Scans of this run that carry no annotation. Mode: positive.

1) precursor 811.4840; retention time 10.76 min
175.147 2
184.073 26
185.076 2
275.202 2
315.183 4
316.197 3
335.254 2
357.280 2
381.308 2
399.327 2
400.319 2
417.332 3
519.291 18
520.292 7
533.273 14
534.271 3
535.289 2
773.612 2
774.620 2
808.511 3
809.569 2
811.496 100

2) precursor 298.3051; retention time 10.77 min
102.089 12
116.107 3
129.988 3
144.092 3
144.135 3
149.095 3
172.183 3
235.889 4
256.267 3
298.309 100

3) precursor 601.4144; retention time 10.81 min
107.084 9
119.084 10
145.100 17
147.080 14
157.101 12
159.114 10
163.111 9
165.090 60
171.114 9
181.122 15
185.131 9
203.142 25
207.137 10
211.148 10
221.153 100
222.156 17
247.168 14
287.196 14
299.200 13
340.240 25
352.238 12
440.290 14

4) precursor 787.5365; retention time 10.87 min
184.072 100
185.078 9
275.200 8
335.260 7
397.272 4
413.263 7
524.503 16
525.504 6
609.451 5
787.545 33

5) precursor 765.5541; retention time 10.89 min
159.113 6
184.073 24
207.144 5
215.178 10
221.154 5
247.172 6
309.254 34
310.260 14
313.271 7
335.258 9
337.259 11
338.255 5
340.269 5
355.264 92
356.264 9
357.277 85
358.285 23
373.233 7
373.271 100
374.277 24
391.280 34
392.283 13

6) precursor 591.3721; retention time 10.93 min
107.082 4
142.936 34
204.046 22
206.030 5
206.063 100
207.068 15
208.061 4
218.061 11
232.044 6
234.065 4
250.058 4
307.035 4
307.072 57
308.077 16
309.078 5
470.343 54
471.351 40
472.349 10
498.337 5
573.372 15
574.383 6
589.443 4

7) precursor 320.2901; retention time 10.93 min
82.066 25
109.061 28
112.073 100
138.086 59
152.113 25
166.125 28
292.296 36

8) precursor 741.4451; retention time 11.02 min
123.110 3
135.117 3
166.085 4
197.075 6
221.155 3
233.189 3
272.084 3
277.133 3
306.279 6
307.219 5
307.283 5
335.258 3
342.276 4
491.213 5
491.256 29
492.267 17
571.463 5
571.496 4
629.433 10
630.435 6
739.431 4
741.455 100

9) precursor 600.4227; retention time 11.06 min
119.081 17
135.079 14
143.085 14
145.099 27
151.074 23
157.098 16
159.116 17
165.090 79
171.115 22
181.120 20
183.113 18
185.131 18
197.133 16
203.141 31
209.133 17
221.152 100
247.169 26
299.200 15
340.239 31
341.235 15
352.237 15
440.290 21

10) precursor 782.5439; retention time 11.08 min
146.980 4
147.119 5
161.135 5
184.073 100
215.182 6
216.182 4
229.160 6
257.196 5
274.104 3
302.134 5
316.164 3
339.271 15
368.186 4
464.220 4
464.281 67
465.230 4
465.287 22
466.301 7
482.292 3
524.499 12
575.496 3
597.476 3

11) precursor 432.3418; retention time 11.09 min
93.067 5
99.043 7
117.071 4
120.079 100
121.079 12
149.065 5
151.075 24
155.082 5
165.089 8
166.087 27
167.087 5
174.987 4
183.114 4

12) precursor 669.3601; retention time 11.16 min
286.027 12
288.020 5
306.278 100
307.283 18
318.052 16
346.083 6
364.095 9
366.092 4
496.469 3
622.031 5

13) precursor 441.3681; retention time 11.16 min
95.082 7
107.085 7
123.114 8
137.132 5
147.122 7
149.093 8
149.128 6
165.090 11
175.141 6
177.161 5
189.162 7
191.178 8
203.178 5
205.192 9
215.180 8
233.187 20
235.174 12
287.236 20
288.244 10
423.357 10
424.375 5
441.371 100

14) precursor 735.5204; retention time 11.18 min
126.094 5
151.071 5
184.073 16
195.105 5
253.110 5
328.144 7
518.398 5
536.407 5
592.431 92
593.440 46
594.447 13
609.446 7
610.448 100
611.448 33
612.470 5
613.465 6
717.460 5
717.524 63
718.519 33
719.526 10
733.424 7
735.528 39

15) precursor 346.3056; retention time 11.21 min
102.950 4
105.070 4
107.083 7
109.060 5
112.075 15
135.104 4
138.088 8
154.120 5
164.104 5
165.167 5
166.095 9
166.124 6
346.309 100

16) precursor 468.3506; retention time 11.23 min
121.100 7
165.089 29
185.173 8
186.065 100
204.076 18
209.082 8
224.241 7
305.055 10
305.249 8
305.281 75
306.291 13
451.353 7

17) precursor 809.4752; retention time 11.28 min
175.155 3
180.100 50
181.103 12
184.073 100
185.077 7
205.178 3
283.109 4
285.123 7
297.122 7
303.170 34
304.174 18
335.252 10
461.169 4
461.190 5
462.206 4
501.315 12
519.294 8
586.283 12
666.391 7
667.390 6
791.468 9
792.469 5

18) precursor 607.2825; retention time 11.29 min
169.022 1
239.236 1
313.284 1
447.216 1
459.214 2
460.223 2
461.235 6
462.232 2
488.262 2
491.215 1
495.402 1
505.267 1
519.223 1
547.269 33
548.211 1
548.275 13
549.270 3
575.267 4
578.250 1
579.296 3
605.441 2
607.290 100

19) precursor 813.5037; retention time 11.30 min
111.117 3
121.104 3
123.042 3
180.100 13
184.073 43
185.075 4
197.088 3
217.088 3
303.170 9
304.178 5
321.256 3
335.257 4
401.349 5
519.289 17
520.294 6
521.302 4
535.294 16
536.275 3
536.311 4
667.397 3
792.477 3
813.514 100

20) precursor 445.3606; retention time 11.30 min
95.084 3
149.092 5
149.131 4
163.112 4
164.082 13
165.090 100
166.093 10
175.115 3
177.091 9
187.112 5
189.089 6
191.108 9
203.106 13
203.143 4
205.120 14
219.134 5
231.136 6
428.363 13
429.371 5

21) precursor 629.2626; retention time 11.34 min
145.092 3
161.129 4
165.087 4
176.112 3
179.145 4
189.013 4
195.100 3
249.107 3
279.152 3
308.150 3
555.215 3
626.026 4
627.454 10
629.270 100

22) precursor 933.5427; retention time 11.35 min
179.140 5
277.218 10
313.272 10
314.276 5
351.251 5
589.487 9
590.485 7
629.272 5
651.255 4
655.256 4
655.331 12
656.336 3
681.350 8
682.331 4
933.554 100

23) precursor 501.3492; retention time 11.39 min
163.144 6
209.070 4
245.206 3
255.213 6
256.218 4
283.112 4
389.741 5
403.207 5
419.345 5
440.327 3
461.361 4
481.351 6
483.292 9
483.346 69
484.344 13
485.347 4
499.343 5
501.351 100

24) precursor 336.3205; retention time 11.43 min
81.067 1
95.047 3
95.082 5
98.059 7
109.063 3
109.099 3
119.083 2
123.080 2
126.092 3
137.095 1
140.107 3
149.132 1
154.123 6
168.137 4
182.151 2
196.172 2
212.235 5
262.253 2
263.235 2
280.264 13
281.264 3
336.326 100

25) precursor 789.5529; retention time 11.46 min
137.133 1
184.073 10
185.076 2
186.080 1
275.203 1
337.268 1
349.238 1
357.273 1
358.286 1
359.269 1
397.274 4
398.270 1
415.280 4
416.282 1
417.302 1
433.287 1
789.563 100

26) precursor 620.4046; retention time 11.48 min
269.935 4
287.947 3
289.944 6
290.926 4
291.939 3
329.958 4
331.953 9
333.952 3
351.958 8
352.947 3
353.956 4
393.971 22
395.969 4
413.976 14
415.972 13
455.988 18
457.983 4
475.995 20
477.990 38
540.006 100
541.007 9
558.016 33

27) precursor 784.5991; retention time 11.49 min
147.117 3
184.072 100
185.077 8
195.135 3
247.170 3
339.266 6
357.277 100
358.283 22
359.290 4
375.287 3

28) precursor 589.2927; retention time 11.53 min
107.079 3
121.100 5
153.090 4
223.090 4
273.124 4
273.166 5
288.147 12
289.929 3
299.135 6
301.044 4
301.154 100
302.160 20
337.125 4
558.019 13
559.015 5
586.050 5
587.428 5

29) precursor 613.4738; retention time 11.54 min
119.083 30
131.084 17
133.100 26
135.116 35
145.100 34
147.114 24
149.129 17
159.114 27
161.128 21
171.116 21
173.131 21
185.134 22
201.160 18
243.214 18
259.204 31
261.223 50
333.242 21
335.258 72
336.260 19
337.277 22
595.471 31
613.482 100

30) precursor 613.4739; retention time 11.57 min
95.084 27
107.084 27
109.100 38
119.084 27
121.100 31
131.085 28
133.099 36
135.116 39
145.100 30
147.116 43
149.133 40
159.116 32
161.132 39
173.131 33
187.148 28
259.205 47
261.221 61
335.257 100
336.263 25
337.274 35
539.444 25
595.472 44

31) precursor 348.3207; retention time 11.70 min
84.081 2
86.095 6
95.086 5
105.067 2
112.072 11
113.094 2
135.120 2
138.091 5
140.108 2
153.119 2
154.112 2
166.124 7
236.209 2
264.230 3
278.248 2
348.326 100

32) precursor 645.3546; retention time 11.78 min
105.067 3
121.064 6
121.105 3
282.280 100
283.281 16
286.026 22
288.019 3
318.050 15
346.082 7
364.101 9
366.090 5
407.133 5
431.303 3
643.492 3
645.362 6

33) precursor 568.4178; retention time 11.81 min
119.083 24
131.082 18
133.101 33
143.086 36
145.100 100
146.107 19
157.101 34
159.115 21
169.104 16
171.116 32
173.132 26
175.145 19
183.119 22
185.132 35
187.149 18
195.114 20
197.128 32
209.132 35
211.149 30
223.147 24
237.158 17
284.295 22

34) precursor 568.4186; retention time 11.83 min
105.068 47
119.083 74
131.084 36
133.100 55
143.083 31
145.100 100
147.116 52
157.100 56
159.116 62
169.101 47
171.115 63
173.131 64
175.148 37
183.116 59
185.131 62
187.147 43
195.116 41
197.130 58
199.146 33
209.133 65
211.148 56
338.259 37

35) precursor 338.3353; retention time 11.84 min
121.097 7
123.114 6
236.883 7
256.263 8
282.280 89
283.284 23
338.340 100

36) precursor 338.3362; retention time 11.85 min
95.079 4
107.086 5
109.099 14
125.099 5
135.117 6
136.122 5
170.153 5
179.221 4
184.167 6
185.180 5
189.006 5
256.262 6
282.278 90
283.277 20
303.305 4
338.341 100

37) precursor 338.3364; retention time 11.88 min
93.068 31
95.083 97
97.064 32
97.101 41
100.074 89
107.084 71
109.099 58
111.079 97
111.114 36
114.089 38
121.100 84
125.095 31
135.117 88
139.110 52
142.124 32
149.131 42
163.146 51
184.170 32
205.193 35
282.278 100
296.331 68
303.302 35

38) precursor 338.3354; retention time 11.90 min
93.068 48
95.084 61
97.063 37
97.099 62
100.075 62
107.084 82
109.100 70
111.078 62
111.115 35
114.091 77
121.099 78
125.094 46
128.106 30
135.116 100
139.110 48
149.132 60
163.146 36
191.177 28
296.331 37
303.305 36
321.316 41
338.340 67

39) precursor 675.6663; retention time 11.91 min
109.098 5
111.114 5
114.090 6
135.116 6
139.111 4
142.122 5
149.132 9
156.137 4
163.146 7
170.152 5
184.072 5
198.184 5
209.192 4
212.199 5
268.262 4
282.281 5
303.304 25
304.304 5
321.313 31
322.317 6
338.341 100
339.343 29

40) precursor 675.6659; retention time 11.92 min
95.084 7
97.099 5
111.115 5
114.090 8
128.105 5
135.113 8
137.131 5
142.119 6
149.131 11
153.126 5
163.147 8
177.163 6
184.071 5
226.214 7
254.247 5
268.265 5
282.279 6
303.302 20
321.315 36
322.318 6
338.341 100
339.345 27

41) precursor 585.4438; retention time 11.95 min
105.069 13
109.100 14
119.084 15
121.099 22
133.099 20
135.116 20
145.101 14
147.115 20
159.115 22
161.133 13
173.131 22
175.146 16
187.148 16
215.178 20
231.176 14
233.188 13
259.209 14
307.225 16
335.257 28
558.016 19
567.437 17
585.451 100

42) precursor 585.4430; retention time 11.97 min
107.085 12
109.099 17
119.085 15
121.100 20
133.100 24
135.116 24
145.100 18
147.116 25
149.131 15
159.116 19
161.131 17
173.132 20
187.146 19
203.179 12
215.177 13
259.203 13
261.221 16
307.226 29
335.258 21
493.403 15
567.440 23
585.451 100

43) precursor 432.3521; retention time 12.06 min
135.079 7
151.075 27
152.082 15
164.083 31
189.090 16
190.091 3
191.106 100
192.109 16
203.107 8
205.122 6
295.297 3

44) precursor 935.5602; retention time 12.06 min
215.178 4
405.241 5
491.265 10
519.288 5
658.347 7
681.350 7
769.482 61
770.424 4
770.498 13
935.572 100

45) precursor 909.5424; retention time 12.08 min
135.111 2
180.114 2
194.117 3
253.132 2
283.017 3
305.979 4
491.258 3
653.318 15
654.312 4
659.353 6
659.382 5
660.358 3
747.504 4
748.504 2
769.488 12
770.484 4
790.472 2
909.552 100

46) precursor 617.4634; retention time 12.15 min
97.029 8
219.206 9
239.133 8
267.940 8
274.935 13
290.911 9
291.940 10
331.953 10
335.222 24
339.244 12
340.253 9
351.962 19
393.969 20
413.978 33
415.984 13
455.990 27
476.000 21
477.991 29
539.895 9
540.008 100
558.012 34
561.293 29

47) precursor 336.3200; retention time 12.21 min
83.086 47
93.071 49
95.086 60
97.063 40
97.096 100
107.089 55
109.100 82
111.074 40
111.113 29
114.090 82
114.129 28
119.086 33
124.073 37
135.116 62
149.091 39
149.130 49
153.126 41
156.136 30
167.146 31
177.166 40
198.180 46
296.344 35

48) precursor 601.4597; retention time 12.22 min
135.038 5
150.088 5
165.091 6
180.143 5
181.086 6
184.883 5
205.122 5
221.118 5
223.096 5
278.190 6
365.111 5
599.426 7
599.468 7
601.465 100

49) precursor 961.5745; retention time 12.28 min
335.262 3
485.220 2
526.085 2
681.290 3
681.346 7
683.351 5
684.369 2
736.531 2
961.587 100

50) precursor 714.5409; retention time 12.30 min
233.225 4
245.225 4
250.252 12
262.252 100
263.256 20
272.257 5
280.262 12
504.477 3
516.477 12
517.482 5
518.490 4
534.488 8
535.489 4

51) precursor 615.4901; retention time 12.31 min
93.066 15
95.082 19
107.086 14
109.099 19
119.086 17
121.101 22
133.101 15
135.117 26
149.132 19
161.131 22
163.145 19
173.133 23
261.223 39
335.260 23
336.257 13
337.273 70
338.273 15
339.289 17
523.449 13
597.487 40
598.494 18
615.498 100

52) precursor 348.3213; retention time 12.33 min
93.068 4
95.086 6
97.065 4
111.082 3
112.075 7
122.069 3
138.091 4
164.102 4
165.115 3
166.121 5
263.239 4
269.156 3
293.132 4
348.325 100

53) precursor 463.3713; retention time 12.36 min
109.064 5
109.099 5
125.058 9
127.074 14
135.117 6
137.061 8
137.090 5
139.075 100
140.075 12
149.131 6
151.073 5
153.087 5
161.133 6
162.136 7
175.110 5
177.092 24
203.139 6
217.161 5
235.201 5
319.295 6
347.329 12
417.378 7

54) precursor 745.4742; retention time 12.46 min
80.945 4
93.070 7
135.118 4
148.998 10
184.073 20
185.077 5
309.165 5
311.259 4
467.256 4
491.263 35
492.277 7
493.271 4
495.294 22
496.292 4
497.332 4
550.485 5
550.522 4
575.521 4
599.499 5
617.429 5
621.483 10
745.484 100

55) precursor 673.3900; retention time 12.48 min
170.155 3
208.064 5
308.293 100
309.297 20
316.075 4
334.083 14
355.261 4
641.374 8
642.380 3
643.372 4

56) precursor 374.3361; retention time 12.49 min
86.095 6
95.087 8
109.103 5
112.073 13
122.094 6
138.091 4
152.106 5
321.327 4
374.338 100

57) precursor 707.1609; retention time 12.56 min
134.981 27
163.146 7
169.028 10
175.148 6
261.222 14
299.068 9
301.059 6
355.073 6
356.067 5
357.072 6
361.025 9
363.023 7
495.260 10
551.323 12
575.495 5
593.448 16
595.478 12
597.488 8
607.374 5
704.523 6
705.442 10
707.168 100

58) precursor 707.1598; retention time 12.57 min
134.981 3
223.066 4
225.057 4
285.010 3
286.008 2
287.006 3
299.064 3
300.060 5
301.058 4
355.069 6
356.071 6
357.066 8
358.067 3
359.028 3
360.029 4
361.033 3
371.103 2
373.095 3
431.086 2
495.262 2
593.457 2
707.169 100

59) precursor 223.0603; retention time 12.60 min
96.933 33
114.941 37
132.954 38
135.016 22
136.074 27
155.972 81
156.975 25
167.993 25
169.035 46
191.000 79
192.992 30
196.974 24
207.033 100
209.012 71
210.011 38

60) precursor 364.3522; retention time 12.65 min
109.101 6
147.113 6
168.131 10
170.086 5
219.095 6
238.213 5
265.140 5
280.255 5
308.298 13
364.355 100

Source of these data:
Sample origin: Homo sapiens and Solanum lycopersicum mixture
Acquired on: maXis
Study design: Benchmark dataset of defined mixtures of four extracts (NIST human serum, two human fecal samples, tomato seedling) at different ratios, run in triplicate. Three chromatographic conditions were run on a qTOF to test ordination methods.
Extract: 70/30 methanol/water, SPE Oasis HLB
Material: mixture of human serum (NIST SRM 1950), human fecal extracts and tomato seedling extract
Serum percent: 0
Data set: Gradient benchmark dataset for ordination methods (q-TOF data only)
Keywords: Non targeted LC-MS/MS, metabolomics, Benchmarking dataset, Gradient benchmarking dataset, Pyramid benchmarking dataset
